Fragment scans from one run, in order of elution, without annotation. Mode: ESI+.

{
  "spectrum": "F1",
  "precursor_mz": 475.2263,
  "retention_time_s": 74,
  "moz": [144.081, 145.085, 161.107, 162.106],
  "h": [100, 17, 13, 4]
}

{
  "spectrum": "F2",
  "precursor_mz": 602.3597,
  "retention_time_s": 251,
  "moz": [70.068, 86.098, 129.102, 141.102, 142.107, 169.098, 177.087, 186.124, 199.106, 199.181, 200.182, 215.139, 227.102, 227.173, 256.129, 283.141, 300.168, 339.166, 340.186, 371.225, 388.184, 413.249, 454.229, 464.758, 465.261, 485.235, 520.297, 520.806, 528.278, 545.562, 545.816, 546.067, 546.320, 569.833, 570.333, 587.314],
  "h": [15, 39, 77, 54, 13, 64, 13, 44, 15, 100, 18, 12, 42, 23, 23, 18, 10, 10, 19, 9, 9, 12, 14, 25, 16, 9, 18, 10, 11, 14, 19, 14, 10, 21, 14, 11]
}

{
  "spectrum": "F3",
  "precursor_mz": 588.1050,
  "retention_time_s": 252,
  "moz": [70.066, 84.082, 86.097, 129.102, 130.107, 141.102, 169.098, 186.124, 199.108, 199.180, 200.106, 200.138, 200.183, 227.102, 227.176, 228.103, 228.136, 238.118, 256.128, 283.143, 299.137, 300.165, 317.146, 340.184, 396.225, 413.248, 414.197, 418.256, 436.244, 454.231, 485.234, 520.305, 531.563, 556.273, 569.834, 570.333],
  "h": [20, 13, 74, 100, 9, 54, 40, 51, 20, 88, 7, 10, 14, 33, 13, 11, 9, 9, 26, 18, 8, 8, 10, 18, 10, 8, 10, 8, 17, 11, 10, 9, 9, 8, 18, 8]
}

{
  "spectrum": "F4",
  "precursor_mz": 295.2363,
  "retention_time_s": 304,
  "moz": [121.063, 209.202, 210.206, 295.238],
  "h": [5, 72, 12, 100]
}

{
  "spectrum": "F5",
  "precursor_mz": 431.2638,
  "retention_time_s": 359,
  "moz": [109.066, 137.046, 138.049, 415.273, 431.266],
  "h": [5, 100, 12, 18, 5]
}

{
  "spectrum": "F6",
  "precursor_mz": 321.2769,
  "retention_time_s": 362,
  "moz": [127.073, 139.077, 209.151, 210.154, 321.280],
  "h": [5, 5, 100, 13, 15]
}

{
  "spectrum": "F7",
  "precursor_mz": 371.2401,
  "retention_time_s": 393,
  "moz": [85.030, 371.241],
  "h": [11, 100]
}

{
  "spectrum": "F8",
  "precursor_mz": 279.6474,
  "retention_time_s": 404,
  "moz": [86.098, 95.088, 104.108, 110.979, 112.986, 125.000, 128.987, 130.999, 136.931, 139.034, 149.020, 154.942, 162.946, 166.060, 167.023, 180.957, 181.027, 184.075, 198.968, 240.100],
  "h": [25, 14, 39, 14, 12, 84, 16, 15, 33, 14, 22, 26, 20, 17, 12, 21, 21, 100, 25, 43]
}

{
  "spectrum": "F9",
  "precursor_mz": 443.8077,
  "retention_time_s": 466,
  "moz": [89.063, 133.087, 177.113, 289.159, 333.189, 337.207, 441.383],
  "h": [72, 100, 50, 23, 25, 27, 48]
}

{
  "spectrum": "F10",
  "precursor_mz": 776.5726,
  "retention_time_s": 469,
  "moz": [89.061, 133.085, 169.195, 177.113, 184.073, 387.292, 759.540, 760.550, 774.592, 776.574],
  "h": [11, 23, 5, 10, 100, 5, 4, 4, 9, 14]
}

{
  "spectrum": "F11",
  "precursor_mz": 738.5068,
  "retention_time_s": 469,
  "moz": [184.073, 735.541, 738.506],
  "h": [8, 1, 100]
}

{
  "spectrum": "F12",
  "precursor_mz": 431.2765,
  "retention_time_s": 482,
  "moz": [85.030, 144.100, 267.267, 311.295, 369.299, 370.302, 428.374, 429.376],
  "h": [55, 7, 5, 20, 14, 11, 100, 38]
}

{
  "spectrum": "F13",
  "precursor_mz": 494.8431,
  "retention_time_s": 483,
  "moz": [89.061, 124.082, 133.087, 140.067, 177.112, 333.185, 493.318],
  "h": [100, 22, 94, 36, 31, 29, 37]
}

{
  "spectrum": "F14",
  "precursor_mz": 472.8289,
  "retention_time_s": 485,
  "moz": [89.063, 133.085, 144.077, 149.012, 166.092, 177.113, 333.188, 369.213, 377.212],
  "h": [47, 100, 31, 24, 27, 98, 53, 31, 30]
}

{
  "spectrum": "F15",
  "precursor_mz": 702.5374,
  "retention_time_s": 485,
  "moz": [89.061, 125.001, 133.087, 134.088, 177.113, 184.073, 311.256, 325.275, 339.287, 503.309, 702.540],
  "h": [12, 4, 18, 4, 7, 100, 5, 11, 9, 10, 8]
}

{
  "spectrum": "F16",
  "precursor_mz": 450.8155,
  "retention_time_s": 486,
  "moz": [89.061, 133.084, 144.077, 177.109, 221.140, 277.097, 377.210],
  "h": [91, 100, 31, 40, 30, 32, 26]
}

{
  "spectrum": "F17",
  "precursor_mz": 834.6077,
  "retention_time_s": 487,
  "moz": [89.061, 133.086, 177.112, 184.073, 185.077, 271.263, 651.535, 653.549, 817.584, 834.609],
  "h": [8, 17, 11, 100, 6, 5, 6, 6, 5, 29]
}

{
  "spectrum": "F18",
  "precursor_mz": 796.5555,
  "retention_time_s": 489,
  "moz": [184.073, 185.077, 796.549],
  "h": [100, 7, 38]
}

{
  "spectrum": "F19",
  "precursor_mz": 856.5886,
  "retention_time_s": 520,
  "moz": [146.981, 184.073, 185.077, 673.516, 674.521, 797.509, 798.513, 856.583],
  "h": [12, 100, 5, 23, 10, 23, 11, 29]
}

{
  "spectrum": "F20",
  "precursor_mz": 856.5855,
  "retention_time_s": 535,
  "moz": [146.982, 184.073, 185.075, 651.534, 673.517, 674.523, 675.524, 797.509, 798.513, 856.582],
  "h": [16, 100, 4, 7, 33, 17, 5, 30, 16, 42]
}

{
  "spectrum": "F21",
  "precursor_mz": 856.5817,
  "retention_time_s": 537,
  "moz": [146.982, 184.073, 185.076, 651.536, 673.518, 674.521, 797.510, 798.514, 856.584],
  "h": [11, 100, 4, 5, 22, 12, 21, 11, 28]
}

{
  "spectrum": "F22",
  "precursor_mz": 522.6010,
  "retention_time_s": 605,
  "moz": [184.075, 270.312, 519.571, 520.583, 522.596],
  "h": [4, 6, 3, 14, 100]
}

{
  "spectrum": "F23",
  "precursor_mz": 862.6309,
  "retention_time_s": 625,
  "moz": [184.073, 185.076, 283.999, 679.565, 859.604, 860.616, 862.632],
  "h": [100, 6, 6, 10, 4, 5, 12]
}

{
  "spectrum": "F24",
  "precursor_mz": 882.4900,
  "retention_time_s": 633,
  "moz": [184.074, 303.987, 305.981, 306.981, 307.982, 882.491],
  "h": [14, 4, 100, 17, 5, 53]
}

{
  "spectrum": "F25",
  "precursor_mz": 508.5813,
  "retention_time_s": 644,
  "moz": [506.570, 508.582],
  "h": [11, 100]
}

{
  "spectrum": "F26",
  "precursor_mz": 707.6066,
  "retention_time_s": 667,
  "moz": [184.073, 203.051, 705.592, 705.799, 707.605],
  "h": [34, 4, 18, 4, 100]
}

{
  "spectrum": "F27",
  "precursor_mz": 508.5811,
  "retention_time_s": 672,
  "moz": [254.246, 271.271, 282.279, 283.281, 299.302, 506.565, 508.582],
  "h": [11, 3, 13, 5, 4, 7, 100]
}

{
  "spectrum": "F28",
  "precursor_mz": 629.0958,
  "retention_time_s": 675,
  "moz": [621.420, 629.092],
  "h": [5, 100]
}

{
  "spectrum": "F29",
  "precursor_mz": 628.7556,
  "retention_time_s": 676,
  "moz": [628.077, 628.409, 628.754, 629.091],
  "h": [22, 34, 100, 60]
}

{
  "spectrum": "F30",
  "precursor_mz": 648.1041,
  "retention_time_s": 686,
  "moz": [264.270, 337.105, 342.721, 438.284, 563.377, 632.444, 648.103],
  "h": [12, 5, 4, 4, 5, 5, 100]
}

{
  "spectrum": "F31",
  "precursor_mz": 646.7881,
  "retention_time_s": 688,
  "moz": [264.266, 337.104, 389.257, 394.241, 467.309, 481.301, 496.836, 533.332],
  "h": [100, 79, 77, 75, 77, 60, 69, 60]
}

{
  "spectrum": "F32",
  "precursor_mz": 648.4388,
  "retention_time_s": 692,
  "moz": [264.268, 337.105, 452.785, 621.415, 632.084, 648.438],
  "h": [15, 11, 5, 6, 7, 100]
}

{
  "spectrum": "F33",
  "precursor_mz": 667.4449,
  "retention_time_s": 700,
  "moz": [365.225, 417.247, 452.288, 452.790, 533.331, 539.346, 591.367, 651.770, 664.471, 667.449],
  "h": [5, 6, 9, 5, 5, 6, 4, 8, 4, 100]
}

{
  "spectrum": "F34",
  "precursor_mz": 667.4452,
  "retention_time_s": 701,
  "moz": [365.225, 423.263, 475.283, 505.331, 539.338, 591.377, 649.411, 651.437, 651.766, 667.450],
  "h": [5, 12, 6, 4, 8, 5, 5, 10, 10, 100]
}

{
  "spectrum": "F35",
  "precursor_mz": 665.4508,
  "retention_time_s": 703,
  "moz": [331.212, 380.246, 394.243, 494.576, 533.333, 649.416, 651.421, 652.099, 663.455],
  "h": [58, 87, 82, 56, 73, 100, 61, 64, 70]
}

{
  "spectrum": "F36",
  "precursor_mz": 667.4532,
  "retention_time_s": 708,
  "moz": [496.265, 497.269, 552.329, 554.878, 608.398, 621.427, 667.450],
  "h": [7, 5, 9, 5, 5, 6, 100]
}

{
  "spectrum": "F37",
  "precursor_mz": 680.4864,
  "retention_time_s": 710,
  "moz": [337.099, 365.140, 439.207, 440.205, 495.265, 496.267, 551.331, 552.335, 553.341, 607.394, 608.397, 663.453, 664.461, 677.413],
  "h": [8, 7, 22, 7, 79, 45, 100, 29, 6, 89, 41, 64, 34, 7]
}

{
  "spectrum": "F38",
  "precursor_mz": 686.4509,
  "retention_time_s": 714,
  "moz": [417.245, 423.265, 452.280, 475.288, 533.319, 670.779, 671.127, 671.449, 683.430, 684.447, 686.448],
  "h": [4, 3, 8, 5, 4, 5, 6, 4, 5, 4, 100]
}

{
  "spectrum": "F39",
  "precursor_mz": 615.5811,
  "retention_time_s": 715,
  "moz": [337.108, 615.579],
  "h": [3, 100]
}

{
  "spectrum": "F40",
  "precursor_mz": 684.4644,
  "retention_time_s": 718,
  "moz": [423.265, 475.285, 670.785],
  "h": [93, 100, 91]
}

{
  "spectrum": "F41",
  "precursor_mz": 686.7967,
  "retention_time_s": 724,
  "moz": [115.962, 135.003, 467.318, 467.812, 686.796],
  "h": [6, 9, 6, 6, 100]
}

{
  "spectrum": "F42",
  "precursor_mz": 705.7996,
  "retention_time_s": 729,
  "moz": [417.243, 452.284, 475.290, 481.304, 690.124, 705.797],
  "h": [5, 6, 6, 6, 7, 100]
}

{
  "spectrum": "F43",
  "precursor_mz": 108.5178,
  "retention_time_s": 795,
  "moz": [57.939, 79.001, 88.005, 97.011, 99.948, 101.949, 102.955, 106.015],
  "h": [100, 27, 91, 90, 54, 73, 42, 54]
}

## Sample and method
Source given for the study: food metagenome
Instrument: maXis
Run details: extract: ethanol; method: C18 RP-UHPLC, positive polarity, Bruker maXis Impact
Title: GFOP - Food - Plate5 meat
